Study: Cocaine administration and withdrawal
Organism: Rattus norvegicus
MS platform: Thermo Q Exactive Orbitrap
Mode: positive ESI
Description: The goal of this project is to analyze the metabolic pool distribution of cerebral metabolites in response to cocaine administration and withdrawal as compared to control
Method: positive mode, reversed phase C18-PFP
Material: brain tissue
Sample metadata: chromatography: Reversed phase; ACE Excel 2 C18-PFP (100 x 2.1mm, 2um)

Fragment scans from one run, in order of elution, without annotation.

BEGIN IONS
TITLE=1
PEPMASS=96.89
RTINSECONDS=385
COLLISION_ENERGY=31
55.23 23
66.14 8
67.17 3
69.01 81
69.64 7
79.13 100
97.15 20
END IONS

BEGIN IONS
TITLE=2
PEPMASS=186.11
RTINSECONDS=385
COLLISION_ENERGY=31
95.16 4
104.08 4
107.20 3
110.14 81
111.16 9
119.97 3
123.21 4
125.14 5
126.10 12
138.28 4
139.12 19
140.12 10
141.10 12
142.10 6
143.03 14
144.13 5
149.16 9
151.06 7
153.13 13
154.02 72
154.99 8
157.09 21
158.22 7
159.10 5
167.06 100
168.11 36
169.04 44
170.07 22
END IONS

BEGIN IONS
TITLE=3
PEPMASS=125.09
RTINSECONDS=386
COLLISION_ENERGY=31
93.11 11
97.20 3
107.05 100
125.02 10
END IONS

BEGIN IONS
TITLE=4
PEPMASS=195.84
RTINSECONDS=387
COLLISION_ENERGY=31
164.08 100
END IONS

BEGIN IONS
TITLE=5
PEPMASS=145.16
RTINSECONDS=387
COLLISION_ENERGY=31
85.10 19
98.22 3
99.07 26
101.03 3
101.95 4
127.02 100
END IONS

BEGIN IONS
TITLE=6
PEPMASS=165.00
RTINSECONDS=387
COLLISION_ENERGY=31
118.00 13
131.99 53
133.00 100
133.97 31
149.88 3
150.92 2
END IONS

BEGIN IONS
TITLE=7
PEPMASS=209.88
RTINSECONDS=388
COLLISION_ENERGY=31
139.02 4
163.01 5
163.99 6
167.10 4
177.89 100
179.96 3
181.97 2
191.06 2
END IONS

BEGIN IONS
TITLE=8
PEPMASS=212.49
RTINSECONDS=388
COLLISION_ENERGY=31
97.24 3
105.20 3
125.12 3
141.22 3
142.13 3
146.10 3
149.12 6
150.10 9
153.04 3
154.14 3
155.04 3
164.12 4
165.82 16
167.07 14
168.03 6
169.11 12
170.10 3
171.11 7
177.10 9
178.00 6
179.99 57
181.01 36
182.11 3
184.00 14
185.11 9
194.18 33
195.13 100
198.90 4
END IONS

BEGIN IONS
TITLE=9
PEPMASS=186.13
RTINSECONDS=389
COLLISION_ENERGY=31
95.09 9
109.27 4
110.09 92
111.16 8
120.10 7
123.06 8
125.15 7
126.18 10
138.02 6
139.05 14
140.04 8
140.99 15
142.01 5
143.08 19
144.02 4
145.20 4
149.13 13
151.09 4
152.97 10
153.95 27
155.00 4
157.09 28
158.14 9
159.06 7
167.07 100
168.13 38
169.01 46
170.05 49
END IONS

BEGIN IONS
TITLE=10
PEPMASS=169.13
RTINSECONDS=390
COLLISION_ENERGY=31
95.23 2
107.10 7
109.18 6
123.07 20
125.12 3
126.14 4
133.14 2
136.99 60
140.28 6
141.14 60
149.00 3
150.24 16
151.06 100
152.09 9
154.82 2
END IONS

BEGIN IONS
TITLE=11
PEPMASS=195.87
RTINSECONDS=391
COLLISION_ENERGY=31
164.06 100
END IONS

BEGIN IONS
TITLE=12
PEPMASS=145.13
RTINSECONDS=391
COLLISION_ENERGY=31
85.12 17
98.19 3
99.06 26
100.97 3
102.02 4
127.01 100
END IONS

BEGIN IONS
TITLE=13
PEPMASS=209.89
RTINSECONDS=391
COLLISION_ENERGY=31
139.11 3
163.02 5
163.97 6
167.12 3
177.92 100
179.93 2
END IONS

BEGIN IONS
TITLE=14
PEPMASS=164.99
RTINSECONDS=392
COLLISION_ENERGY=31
118.01 13
132.01 58
133.01 100
133.99 33
149.95 3
150.94 2
END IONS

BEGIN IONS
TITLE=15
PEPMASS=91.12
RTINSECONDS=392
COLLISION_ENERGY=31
59.16 19
63.14 11
72.12 53
73.16 100
74.22 10
79.09 14
END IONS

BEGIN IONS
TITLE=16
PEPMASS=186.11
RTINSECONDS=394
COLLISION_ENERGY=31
77.10 5
95.07 6
97.18 4
104.11 6
110.08 80
111.19 9
120.01 9
123.22 10
125.15 6
126.13 8
138.13 8
139.10 22
140.14 11
141.04 12
143.13 18
144.09 4
149.13 7
151.14 5
153.12 13
154.09 15
154.99 8
157.10 28
158.09 7
159.09 7
167.05 100
168.08 35
169.04 76
169.98 56
END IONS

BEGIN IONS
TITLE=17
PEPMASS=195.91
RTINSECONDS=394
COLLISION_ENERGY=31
164.08 100
END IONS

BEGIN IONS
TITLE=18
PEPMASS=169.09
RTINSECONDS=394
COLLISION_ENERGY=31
107.22 7
109.21 3
123.04 18
125.09 3
126.07 3
136.99 31
140.09 4
141.11 46
149.05 5
150.22 16
151.08 100
152.05 6
END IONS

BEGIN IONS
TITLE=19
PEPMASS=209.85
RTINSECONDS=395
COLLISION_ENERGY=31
139.07 3
162.99 4
164.00 6
167.16 2
177.92 100
191.06 2
END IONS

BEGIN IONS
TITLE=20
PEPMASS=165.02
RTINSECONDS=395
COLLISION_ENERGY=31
117.99 14
132.02 63
132.99 100
133.97 37
134.95 2
149.89 3
150.83 2
END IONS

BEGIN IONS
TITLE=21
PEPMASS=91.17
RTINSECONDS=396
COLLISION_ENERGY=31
59.06 27
61.16 14
63.21 4
72.13 7
73.13 100
74.01 8
78.90 39
91.13 3
END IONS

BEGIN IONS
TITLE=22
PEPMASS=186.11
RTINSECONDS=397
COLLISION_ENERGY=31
77.09 4
95.12 11
97.28 3
104.07 12
110.09 71
111.08 9
120.11 12
123.15 15
125.07 8
126.16 7
129.16 4
138.16 6
139.06 19
140.07 14
141.09 10
142.92 28
149.21 9
151.20 9
152.97 10
154.04 20
155.02 4
157.03 28
158.09 10
159.07 6
167.09 100
168.25 47
169.10 81
169.99 89
END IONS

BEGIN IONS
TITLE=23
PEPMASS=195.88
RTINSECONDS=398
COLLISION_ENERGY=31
163.95 100
END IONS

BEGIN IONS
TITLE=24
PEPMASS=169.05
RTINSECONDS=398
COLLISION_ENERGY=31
107.20 8
109.11 5
123.10 17
125.10 3
133.10 2
137.06 27
140.14 5
141.11 51
148.99 5
150.32 21
151.09 100
152.09 7
END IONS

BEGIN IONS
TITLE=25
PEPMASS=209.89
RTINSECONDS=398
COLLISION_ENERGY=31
139.19 3
163.10 4
164.07 6
167.07 2
177.91 100
179.74 2
195.63 2
END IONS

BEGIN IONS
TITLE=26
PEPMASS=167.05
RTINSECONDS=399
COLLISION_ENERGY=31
105.14 3
107.20 4
120.09 25
121.09 20
123.08 8
124.12 3
125.06 4
131.16 2
131.98 2
133.01 3
134.13 13
134.94 100
135.99 3
138.16 8
139.10 11
148.12 6
149.06 31
150.08 3
152.85 4
END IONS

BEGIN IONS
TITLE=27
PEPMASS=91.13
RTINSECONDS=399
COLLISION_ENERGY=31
61.30 7
63.20 13
72.18 28
73.12 100
79.13 7
91.09 10
END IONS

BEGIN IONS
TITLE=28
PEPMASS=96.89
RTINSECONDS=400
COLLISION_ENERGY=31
55.17 9
69.16 10
79.07 100
97.12 4
END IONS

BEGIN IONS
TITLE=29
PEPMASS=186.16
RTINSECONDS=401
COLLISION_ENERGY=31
77.04 5
95.11 10
104.13 13
110.11 54
111.16 9
120.11 13
123.25 16
125.13 5
126.15 4
138.16 5
139.15 20
140.10 8
141.11 9
142.44 6
143.10 21
144.07 4
149.06 7
150.17 4
151.16 10
153.03 6
153.98 12
155.02 6
157.04 22
158.09 6
167.08 82
168.21 41
169.03 85
170.01 100
END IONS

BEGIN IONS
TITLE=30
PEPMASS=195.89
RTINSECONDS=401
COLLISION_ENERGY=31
163.96 100
END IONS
